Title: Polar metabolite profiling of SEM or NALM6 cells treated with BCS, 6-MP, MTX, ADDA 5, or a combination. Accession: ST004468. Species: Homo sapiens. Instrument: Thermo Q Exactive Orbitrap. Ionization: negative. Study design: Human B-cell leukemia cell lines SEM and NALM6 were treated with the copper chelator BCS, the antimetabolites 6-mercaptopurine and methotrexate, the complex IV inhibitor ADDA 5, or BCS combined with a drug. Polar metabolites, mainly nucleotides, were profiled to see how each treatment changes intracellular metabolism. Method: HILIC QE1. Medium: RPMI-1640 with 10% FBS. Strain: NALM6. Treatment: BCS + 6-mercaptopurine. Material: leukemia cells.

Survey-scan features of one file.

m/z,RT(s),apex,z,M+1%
330.047,404,1.9e6,-,-
273.073,404,1.7e6,1,12
293.050,404,1.7e6,1,14
291.053,404,1.6e6,-,-
465.070,404,1.4e6,-,-
329.073,404,1.4e6,-,-
229.987,404,1.4e6,1,14
323.008,404,1.3e6,-,-
247.046,404,1.3e6,-,-
487.041,404,1.2e6,1,16
245.972,404,1.2e6,-,-
277.057,404,1.2e6,-,-
365.084,404,1.1e6,-,-
353.054,404,1.1e6,-,-
174.013,404,1.1e6,-,-
459.046,404,1.0e6,1,34
229.959,404,1.0e6,-,-
229.977,404,1.0e6,-,-
426.938,404,9.3e5,1,24
291.975,404,9.1e5,-,-
351.055,404,9.1e5,-,-
274.058,404,8.8e5,-,-
302.053,404,8.5e5,-,-
418.997,404,8.3e5,-,-
277.038,404,8.0e5,-,-
356.111,404,7.4e5,1,26
262.063,404,7.2e5,-,-
283.265,404,7.2e5,-,-
226.047,404,7.1e5,-,-
362.042,404,7.0e5,-,-
248.078,404,7.0e5,-,-
203.039,404,6.4e5,-,-
391.002,404,6.3e5,-,-
293.069,404,5.9e5,-,-
271.058,404,5.8e5,-,-
245.031,404,5.7e5,-,-
275.980,404,5.5e5,-,-
295.013,404,5.4e5,-,-
515.035,404,5.4e5,-,-
405.068,404,4.9e5,-,-
242.177,404,4.9e5,-,-
595.110,404,4.8e5,-,-
375.035,404,4.7e5,-,-
341.975,409,4.0e6,-,-
355.052,409,2.8e6,1,13
365.993,409,2.5e6,-,-
329.073,409,9.7e5,-,-
292.068,409,8.1e5,-,-
133.014,412,5.5e6,-,-
231.051,412,2.9e6,-,-
327.058,412,2.8e6,-,-
465.070,412,1.7e6,1,18
152.989,412,1.7e6,-,-
369.013,412,1.7e6,1,14
255.233,412,1.6e6,1,19
229.987,412,1.6e6,-,-
163.032,412,1.5e6,-,-
293.051,412,1.5e6,-,-
135.035,412,1.4e6,-,-
245.043,412,1.4e6,-,-
109.041,412,1.3e6,-,-
291.975,412,1.2e6,-,-
154.981,412,1.0e6,-,-
248.078,412,9.7e5,-,-
151.051,412,9.5e5,-,-
365.054,412,9.5e5,-,-
168.013,412,9.4e5,-,-
226.047,412,9.3e5,-,-
167.045,412,9.1e5,-,-
123.009,412,8.3e5,-,-
195.051,412,8.1e5,-,-
122.991,412,7.4e5,-,-
373.948,412,7.3e5,-,-
377.034,412,7.2e5,-,-
410.961,412,7.2e5,-,-
428.095,412,7.1e5,-,-
130.087,412,6.8e5,-,-
262.062,412,6.5e5,-,-
245.078,412,6.4e5,-,-
185.987,412,5.6e5,-,-
242.176,412,5.6e5,-,-
246.062,412,5.5e5,-,-
293.069,412,5.4e5,-,-
183.030,412,5.4e5,-,-
290.057,412,4.9e5,-,-
263.078,412,4.8e5,-,-
155.018,412,4.7e5,-,-
349.039,413,3.1e6,-,-
336.062,413,3.0e6,-,-
357.058,413,2.8e6,1,17
308.067,413,2.8e6,-,-
321.045,413,2.3e6,1,20
330.047,413,2.0e6,1,22
291.084,413,1.9e6,1,12
273.073,413,1.5e6,-,-
355.052,413,1.4e6,-,-
426.938,413,1.3e6,-,-
245.972,413,1.2e6,-,-
350.976,413,1.1e6,-,-
302.052,413,1.1e6,-,-
339.074,413,1.1e6,-,-
277.038,413,9.0e5,-,-
275.980,413,5.8e5,-,-
138.020,414,4.9e6,-,-
141.019,414,4.3e6,-,-
363.038,414,4.1e6,1,15
263.058,414,3.8e6,1,8
174.041,414,3.7e6,-,-
138.986,414,3.2e6,-,-
175.025,414,3.2e6,-,-
431.077,414,2.9e6,1,21
181.992,414,2.8e6,-,-
382.966,414,2.6e6,1,16
135.024,414,1.9e6,-,-
366.997,414,1.9e6,-,-
153.019,414,1.9e6,-,-
230.067,414,1.7e6,-,-
291.053,414,1.7e6,-,-
261.062,414,1.5e6,-,-
155.993,414,1.4e6,-,-
163.051,414,1.4e6,-,-
110.991,414,1.4e6,-,-
229.959,414,1.3e6,-,-
118.015,414,1.2e6,-,-
437.075,414,1.2e6,-,-
135.057,414,1.0e6,-,-
276.988,414,1.0e6,-,-
323.062,414,1.0e6,-,-
165.067,414,9.7e5,-,-
162.041,414,9.6e5,-,-
100.041,414,9.6e5,-,-
170.046,414,9.6e5,-,-
171.030,414,9.6e5,-,-
123.015,414,9.0e5,-,-
260.993,414,8.9e5,-,-
262.057,414,8.2e5,-,-
305.033,414,7.7e5,-,-
201.041,414,7.5e5,-,-
142.015,414,7.3e5,-,-
83.014,414,7.1e5,-,-
274.001,414,7.0e5,-,-
189.052,414,6.9e5,-,-
114.020,414,6.9e5,-,-
113.025,414,6.8e5,-,-
275.003,414,6.5e5,-,-
140.035,414,6.4e5,-,-
356.111,414,5.9e5,-,-
380.053,414,5.8e5,-,-
198.004,414,5.8e5,-,-
351.012,414,5.5e5,-,-
405.068,414,5.5e5,-,-
249.043,414,5.4e5,-,-
121.041,414,5.3e5,-,-
183.078,414,5.2e5,-,-
102.020,414,5.2e5,-,-
124.988,414,5.2e5,-,-
169.008,414,5.1e5,-,-
135.038,414,5.0e5,-,-
271.058,414,5.0e5,-,-
212.057,414,4.9e5,-,-
191.039,414,4.8e5,-,-
230.031,414,4.8e5,-,-
315.034,414,4.6e5,-,-
128.035,417,5.5e6,-,-
154.999,417,3.0e6,-,-
80.965,417,1.4e6,-,-
110.025,417,1.4e6,-,-
136.040,417,1.1e6,-,-
177.031,417,5.1e5,-,-
200.998,417,5.1e5,-,-
308.052,418,6.4e6,-,-
133.014,418,5.7e6,-,-
106.996,418,5.3e6,-,-
348.058,418,4.6e6,1,15
141.020,418,4.4e6,-,-
382.966,418,4.1e6,1,16
364.991,418,3.8e6,-,-
250.984,418,3.6e6,1,12
155.993,418,2.9e6,-,-
263.058,418,2.7e6,1,9
323.043,418,2.6e6,-,-
199.990,418,2.2e6,-,-
336.062,418,2.0e6,-,-
381.049,418,1.9e6,-,-
291.053,418,1.8e6,-,-
229.959,418,1.7e6,-,-
247.046,418,1.7e6,-,-
353.054,418,1.6e6,-,-
198.986,418,1.6e6,-,-
308.067,418,1.5e6,-,-
316.068,418,1.5e6,1,17
276.988,418,1.5e6,-,-
362.042,418,1.5e6,-,-
465.070,418,1.5e6,-,-
277.057,418,1.5e6,-,-
122.025,418,1.4e6,-,-
305.033,418,1.4e6,-,-
274.057,418,1.3e6,-,-
151.994,418,1.3e6,-,-
170.010,418,1.2e6,-,-
